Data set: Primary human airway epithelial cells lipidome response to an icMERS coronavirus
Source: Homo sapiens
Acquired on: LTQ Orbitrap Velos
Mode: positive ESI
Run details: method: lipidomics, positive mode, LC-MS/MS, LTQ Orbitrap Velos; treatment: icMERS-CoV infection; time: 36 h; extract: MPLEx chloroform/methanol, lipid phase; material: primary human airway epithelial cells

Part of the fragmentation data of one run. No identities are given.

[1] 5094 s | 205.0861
strong (>30%): 149.153 187.223
medium (5-30%): 118.079 135.175 147.061 161.108 163.017 169.217 178.077 188.108

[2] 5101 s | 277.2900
strong (>30%): 132.104 146.181
weak (<5%): 235.229

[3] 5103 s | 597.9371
strong (>30%): 579.668 580.588 581.617
medium (5-30%): 498.603 513.385 522.020 538.217 540.492 553.790 554.587

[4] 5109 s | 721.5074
strong (>30%): 184.070 595.477 597.601 623.629 636.144 661.350 685.827 702.818 703.606 704.590

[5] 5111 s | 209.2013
strong (>30%): 149.029 167.010 191.082
medium (5-30%): 139.087 149.892 151.116 153.187 163.169 181.118 192.129

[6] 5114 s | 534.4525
strong (>30%): 415.861 474.873 492.883
medium (5-30%): 288.909 296.332 300.910 322.914 347.923 433.872 475.875

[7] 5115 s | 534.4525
strong (>30%): 415.990 474.067 475.088 476.217 516.417 517.385
medium (5-30%): 434.052 449.251 491.318 492.175

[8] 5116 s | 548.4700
strong (>30%): 475.318 488.166 489.010 530.593 531.412
medium (5-30%): 463.113 486.556 490.313 529.893 532.017

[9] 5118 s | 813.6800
strong (>30%): 184.059 795.850
medium (5-30%): 208.022 606.794 726.680 728.787 753.842 754.726
weak (<5%): 715.699 769.958

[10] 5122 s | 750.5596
strong (>30%): 707.641 732.725
medium (5-30%): 390.353 609.695 626.676 627.591 652.732 665.720 690.737 733.667

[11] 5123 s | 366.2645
strong (>30%): 306.234 348.276 349.322
medium (5-30%): 295.366 307.266 308.300 321.399 322.198 324.217 331.378

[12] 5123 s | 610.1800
strong (>30%): 355.070
medium (5-30%): 149.045 221.085 239.095 281.052 285.010 299.062 400.985 415.037 418.995

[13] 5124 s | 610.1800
strong (>30%): 355.080
medium (5-30%): 280.998 371.112 591.759 592.653
weak (<5%): 221.121 577.166 593.360

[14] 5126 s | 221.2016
strong (>30%): 149.170 161.138 164.905 175.163 178.209 179.176 180.146 193.222 204.192
medium (5-30%): 194.171

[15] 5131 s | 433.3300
strong (>30%): 98.984 210.950
medium (5-30%): 208.953 320.918 322.916
weak (<5%): 149.024 212.947

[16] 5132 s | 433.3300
strong (>30%): 275.251 289.184 320.917 322.971 415.362
medium (5-30%): 127.091 319.000 322.135 373.374 416.305

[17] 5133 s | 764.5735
strong (>30%): 746.685
medium (5-30%): 605.729 623.730 640.762 679.513 695.001 705.563 706.407 721.751 747.791

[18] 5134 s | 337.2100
strong (>30%): 277.271 319.249
medium (5-30%): 252.153 253.285 259.178 279.160 291.253 293.295 295.059 320.299

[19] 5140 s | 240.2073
strong (>30%): 100.121 181.152
medium (5-30%): 141.056 180.173 181.856 222.235 223.246
weak (<5%): 164.192 198.176

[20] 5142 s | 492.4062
strong (>30%): 432.151 447.316 474.430 475.342
medium (5-30%): 418.433 433.250 434.336 448.248 450.398 456.465

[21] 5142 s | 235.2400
strong (>30%): 118.123
medium (5-30%): 179.107 193.021 207.081
weak (<5%): 105.034 156.999 217.195

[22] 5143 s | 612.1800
strong (>30%): 355.070 356.070 357.068
medium (5-30%): 149.045 221.084 239.095 285.010 299.062 301.059 417.035

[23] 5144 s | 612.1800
strong (>30%): 355.094 356.137 357.102
medium (5-30%): 283.211 373.255 527.295 579.202 593.668 594.582 595.404

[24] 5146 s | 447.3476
strong (>30%): 141.069 289.084 307.186
medium (5-30%): 85.055 99.102 431.168
weak (<5%): 149.002 429.471

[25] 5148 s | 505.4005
strong (>30%): 445.285 487.462
medium (5-30%): 281.153 417.345 420.128 446.397 447.276 461.548 469.518 488.442

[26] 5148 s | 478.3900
strong (>30%): 322.915 360.839 419.853
medium (5-30%): 263.902 281.913 304.904 359.842 418.857
weak (<5%): 437.864

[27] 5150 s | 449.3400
strong (>30%): 142.154 290.279 291.247 389.211 431.386
medium (5-30%): 141.059 289.310 308.322 413.475 433.181

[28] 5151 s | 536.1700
strong (>30%): 149.045 281.051 299.062 415.037 476.871
medium (5-30%): 167.056 359.029 417.857 451.863 503.108

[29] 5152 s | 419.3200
strong (>30%): 360.839
medium (5-30%): 117.070 149.023
weak (<5%): 359.835 378.849

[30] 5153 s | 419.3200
strong (>30%): 127.112 275.181 293.197 401.301
medium (5-30%): 149.031 297.189 345.065 359.272 361.092 402.194

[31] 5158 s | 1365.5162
strong (>30%): 740.863 1022.957 1045.972 1221.558 1281.854 1284.392 1308.709 1330.228 1337.897 1348.652

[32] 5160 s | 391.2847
strong (>30%): 113.087 149.015 279.114
medium (5-30%): 71.089 166.983 261.049 373.312

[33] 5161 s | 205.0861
strong (>30%): 130.123 145.135 151.006 187.113

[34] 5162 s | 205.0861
strong (>30%): 148.970 187.155
medium (5-30%): 147.172 162.942 177.098 186.095 188.130
weak (<5%): 121.042 145.097 163.831

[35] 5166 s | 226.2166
strong (>30%): 166.106 167.122 208.195
medium (5-30%): 86.109 100.064 141.135 150.123 168.096 184.113 209.269

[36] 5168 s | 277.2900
strong (>30%): 132.117 146.115
medium (5-30%): 235.147 259.202 260.200
weak (<5%): 203.048 217.119

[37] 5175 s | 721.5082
strong (>30%): 184.143 580.563 595.526 597.695 661.528 663.336 678.361 702.824 703.731 704.524

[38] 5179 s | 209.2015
strong (>30%): 148.954 191.070
medium (5-30%): 163.046 166.976
weak (<5%): 124.131 139.180 150.904 153.100 181.095 192.152

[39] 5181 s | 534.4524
strong (>30%): 415.860 474.873 492.883
medium (5-30%): 288.910 300.910 306.920 347.923 433.872 475.875 493.884

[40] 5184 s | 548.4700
strong (>30%): 475.496 488.227 530.468 531.456
medium (5-30%): 463.237 474.672 489.241 490.302 505.212 506.524

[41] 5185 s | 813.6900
strong (>30%): 184.068 795.844
medium (5-30%): 208.018 606.698 726.688 728.635 753.712 754.643 771.765 796.911

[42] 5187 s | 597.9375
strong (>30%): 513.273 537.269 538.133 579.565 580.545 581.535
medium (5-30%): 426.345 510.382 539.269 562.596

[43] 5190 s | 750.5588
strong (>30%): 707.609
medium (5-30%): 387.060 390.430 412.387 626.702 652.654 665.370 690.361 714.604 732.752

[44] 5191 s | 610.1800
strong (>30%): 355.070
medium (5-30%): 149.045 221.084 239.095 281.051 285.010 299.062 400.985 415.037 418.995

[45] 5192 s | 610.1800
strong (>30%): 355.112
medium (5-30%): 281.114 371.194 577.147 591.766 592.747
weak (<5%): 221.097 355.970 593.464

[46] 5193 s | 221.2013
strong (>30%): 203.182
medium (5-30%): 109.046 123.097 149.170 150.114 161.194 163.001 175.159 193.175 204.107

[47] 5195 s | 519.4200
strong (>30%): 459.057 461.434 501.470 502.421 503.300
medium (5-30%): 281.058 431.423 460.242 477.436 491.586

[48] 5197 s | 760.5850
strong (>30%): 184.043
medium (5-30%): 281.158 742.856
weak (<5%): 431.172 503.318 505.279 743.672

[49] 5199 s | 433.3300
strong (>30%): 98.984 210.950
medium (5-30%): 208.953 320.919
weak (<5%): 149.023 322.917

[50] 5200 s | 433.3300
strong (>30%): 127.106 141.095 275.200 289.120 320.880 322.921 373.135 415.281 416.271
medium (5-30%): 318.974

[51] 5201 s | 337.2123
strong (>30%): 319.274
medium (5-30%): 263.280 277.275 278.104 279.163 293.251 295.211 301.330 309.261 320.152

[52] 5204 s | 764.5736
strong (>30%): 640.778 679.454 704.685 706.441 721.775 746.139 746.839 747.692
medium (5-30%): 507.954 605.726

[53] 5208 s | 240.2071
strong (>30%): 100.087 181.163
medium (5-30%): 141.113 180.155 222.158 223.125
weak (<5%): 182.053 198.177

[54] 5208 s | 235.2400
strong (>30%): 118.123
medium (5-30%): 193.021
weak (<5%): 179.107 207.081 217.195

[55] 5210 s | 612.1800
strong (>30%): 149.045 221.084 239.095 285.010 286.010 287.007 299.062 355.071 356.071 357.068

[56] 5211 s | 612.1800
strong (>30%): 355.076 356.098 357.063
medium (5-30%): 281.086 283.136 373.160 527.228 579.255 594.467 595.341

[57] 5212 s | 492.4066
strong (>30%): 432.062 447.404 474.365 475.487
medium (5-30%): 404.341 433.174 434.182 446.504 449.336 484.097

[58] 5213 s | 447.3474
strong (>30%): 141.038 289.132
medium (5-30%): 85.110 99.080 307.174 431.267
weak (<5%): 149.058 429.381

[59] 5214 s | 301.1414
strong (>30%): 240.256 283.037
medium (5-30%): 182.982 213.174 241.246 243.228 257.214 259.323 284.038 284.773

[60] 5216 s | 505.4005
strong (>30%): 487.445 497.130
medium (5-30%): 283.127 420.400 421.134 443.413 445.382 447.316 488.354 489.162
